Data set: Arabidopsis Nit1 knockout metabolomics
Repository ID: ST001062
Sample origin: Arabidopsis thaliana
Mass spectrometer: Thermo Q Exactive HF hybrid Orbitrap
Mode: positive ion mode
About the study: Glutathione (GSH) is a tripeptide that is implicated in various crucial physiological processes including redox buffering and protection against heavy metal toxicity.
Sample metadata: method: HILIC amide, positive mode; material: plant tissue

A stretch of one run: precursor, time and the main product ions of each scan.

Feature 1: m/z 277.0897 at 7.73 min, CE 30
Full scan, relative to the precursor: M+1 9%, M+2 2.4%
**vs (> 50 %)** 277.090
**w (≤ 4 %)** 277.146

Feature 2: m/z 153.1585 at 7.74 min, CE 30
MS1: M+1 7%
**vs (> 50 %)** 153.158
**s (15–50 %)** 66.116
**m (4–15 %)** 68.130

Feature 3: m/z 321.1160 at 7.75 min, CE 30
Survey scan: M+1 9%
**vs (> 50 %)** 321.116
**w (≤ 4 %)** 212.964

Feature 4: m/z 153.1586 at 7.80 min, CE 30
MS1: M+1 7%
**vs (> 50 %)** 153.159
**w (≤ 4 %)** 153.188 153.103 153.066

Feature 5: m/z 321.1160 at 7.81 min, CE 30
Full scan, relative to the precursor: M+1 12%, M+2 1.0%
**vs (> 50 %)** 321.116
**w (≤ 4 %)** 321.205 321.186 321.026

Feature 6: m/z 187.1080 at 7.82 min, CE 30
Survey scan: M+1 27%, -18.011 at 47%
**vs (> 50 %)** 70.065
**s (15–50 %)** 187.108

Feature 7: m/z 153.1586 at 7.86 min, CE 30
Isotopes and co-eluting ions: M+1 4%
**vs (> 50 %)** 153.159
**w (≤ 4 %)** 135.064

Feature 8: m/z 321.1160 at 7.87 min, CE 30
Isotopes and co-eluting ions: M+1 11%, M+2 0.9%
**vs (> 50 %)** 321.116
**w (≤ 4 %)** 80.275

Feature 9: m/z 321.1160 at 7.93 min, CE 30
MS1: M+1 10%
**vs (> 50 %)** 321.116
**w (≤ 4 %)** 321.204 321.186 321.027

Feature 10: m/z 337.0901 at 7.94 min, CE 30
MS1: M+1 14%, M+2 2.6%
**vs (> 50 %)** 337.091
**s (15–50 %)** 319.129
**m (4–15 %)** 301.119 104.107
**w (≤ 4 %)** 218.919 191.034 184.074

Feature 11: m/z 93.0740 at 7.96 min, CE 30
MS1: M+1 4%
**vs (> 50 %)** 93.074
**m (4–15 %)** 68.214
**w (≤ 4 %)** 80.417 77.818

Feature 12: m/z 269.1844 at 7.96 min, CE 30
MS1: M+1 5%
**vs (> 50 %)** 135.096
**m (4–15 %)** 93.074

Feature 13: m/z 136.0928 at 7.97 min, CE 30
**vs (> 50 %)** 94.077 93.074

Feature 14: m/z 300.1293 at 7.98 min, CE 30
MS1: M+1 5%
**vs (> 50 %)** 90.055

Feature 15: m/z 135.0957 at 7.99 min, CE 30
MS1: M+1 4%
**vs (> 50 %)** 135.096 93.074

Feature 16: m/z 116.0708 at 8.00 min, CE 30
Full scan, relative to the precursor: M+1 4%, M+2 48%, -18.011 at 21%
**vs (> 50 %)** 70.065
**s (15–50 %)** 116.071

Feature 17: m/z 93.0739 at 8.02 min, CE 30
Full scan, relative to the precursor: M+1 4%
**vs (> 50 %)** 93.074
**m (4–15 %)** 90.394 52.455

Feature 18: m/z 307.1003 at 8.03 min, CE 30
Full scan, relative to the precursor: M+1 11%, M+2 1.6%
**vs (> 50 %)** 307.100
**w (≤ 4 %)** 307.184 307.034 307.018

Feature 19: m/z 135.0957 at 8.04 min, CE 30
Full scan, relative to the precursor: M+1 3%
**vs (> 50 %)** 135.096 93.074

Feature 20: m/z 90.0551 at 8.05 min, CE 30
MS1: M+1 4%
**vs (> 50 %)** 90.055
**m (4–15 %)** 66.600

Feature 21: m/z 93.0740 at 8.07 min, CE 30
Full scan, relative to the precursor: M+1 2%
**vs (> 50 %)** 93.074
**s (15–50 %)** 71.649 71.125 52.637

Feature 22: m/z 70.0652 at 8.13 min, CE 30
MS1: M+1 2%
**vs (> 50 %)** 70.065
**w (≤ 4 %)** 68.050

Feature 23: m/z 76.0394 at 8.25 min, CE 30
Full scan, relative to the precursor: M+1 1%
**vs (> 50 %)** 76.039

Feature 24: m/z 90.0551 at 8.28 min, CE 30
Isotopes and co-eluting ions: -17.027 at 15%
**vs (> 50 %)** 90.055 72.081

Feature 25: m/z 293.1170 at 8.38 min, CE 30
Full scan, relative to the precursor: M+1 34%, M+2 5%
**vs (> 50 %)** 293.115 229.118 147.048
**s (15–50 %)** 275.105 227.103
**m (4–15 %)** 248.095 211.108 209.092 201.087 181.097 148.061 130.050 119.053 102.055 87.026 84.045

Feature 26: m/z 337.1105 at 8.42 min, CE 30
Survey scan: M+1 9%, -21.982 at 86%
**vs (> 50 %)** 337.111
**w (≤ 4 %)** 337.207 337.016

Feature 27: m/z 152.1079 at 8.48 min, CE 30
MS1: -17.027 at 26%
**vs (> 50 %)** 135.081
**s (15–50 %)** 134.075 89.076 88.070
**m (4–15 %)** 152.108 106.102 87.063

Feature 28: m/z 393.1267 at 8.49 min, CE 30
**vs (> 50 %)** 147.077 130.050
**s (15–50 %)** 84.045
**m (4–15 %)** 101.071

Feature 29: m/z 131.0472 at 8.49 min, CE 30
**vs (> 50 %)** 85.048
**s (15–50 %)** 84.044
**m (4–15 %)** 86.032

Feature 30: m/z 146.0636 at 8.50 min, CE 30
**vs (> 50 %)** 146.063 101.042 87.026 82.065 61.011 55.055
**s (15–50 %)** 98.060 84.045 72.081 65.006
**m (4–15 %)** 130.050 129.037 81.034 75.027 74.071 73.084 70.065 58.995 56.050

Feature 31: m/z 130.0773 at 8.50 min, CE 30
**vs (> 50 %)** 84.045
**m (4–15 %)** 85.029

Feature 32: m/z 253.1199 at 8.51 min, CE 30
**vs (> 50 %)** 253.118 84.081 72.081
**s (15–50 %)** 130.087 126.128 124.076

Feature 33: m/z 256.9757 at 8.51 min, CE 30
**vs (> 50 %)** 216.092 156.085 155.081 104.107
**s (15–50 %)** 114.055 94.971

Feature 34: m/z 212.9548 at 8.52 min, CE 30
**vs (> 50 %)** 198.825 164.618 154.264 72.165 67.662

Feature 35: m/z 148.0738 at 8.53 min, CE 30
**vs (> 50 %)** 131.054 85.048
**s (15–50 %)** 84.045
**m (4–15 %)** 130.050 102.074

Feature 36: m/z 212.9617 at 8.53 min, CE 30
**vs (> 50 %)** 196.061 107.941 70.065

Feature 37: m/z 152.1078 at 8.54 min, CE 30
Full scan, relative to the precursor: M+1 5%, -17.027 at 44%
**vs (> 50 %)** 135.081
**s (15–50 %)** 134.075 89.076 88.070
**m (4–15 %)** 152.108 106.102 87.063

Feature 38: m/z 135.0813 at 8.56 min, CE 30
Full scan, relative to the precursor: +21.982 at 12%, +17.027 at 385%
**vs (> 50 %)** 89.076
**s (15–50 %)** 135.081 88.070
**m (4–15 %)** 107.087 90.060 87.063

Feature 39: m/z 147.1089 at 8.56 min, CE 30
**vs (> 50 %)** 130.050 84.045

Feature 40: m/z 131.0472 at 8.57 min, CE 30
**vs (> 50 %)** 85.048
**s (15–50 %)** 84.045
**m (4–15 %)** 86.032
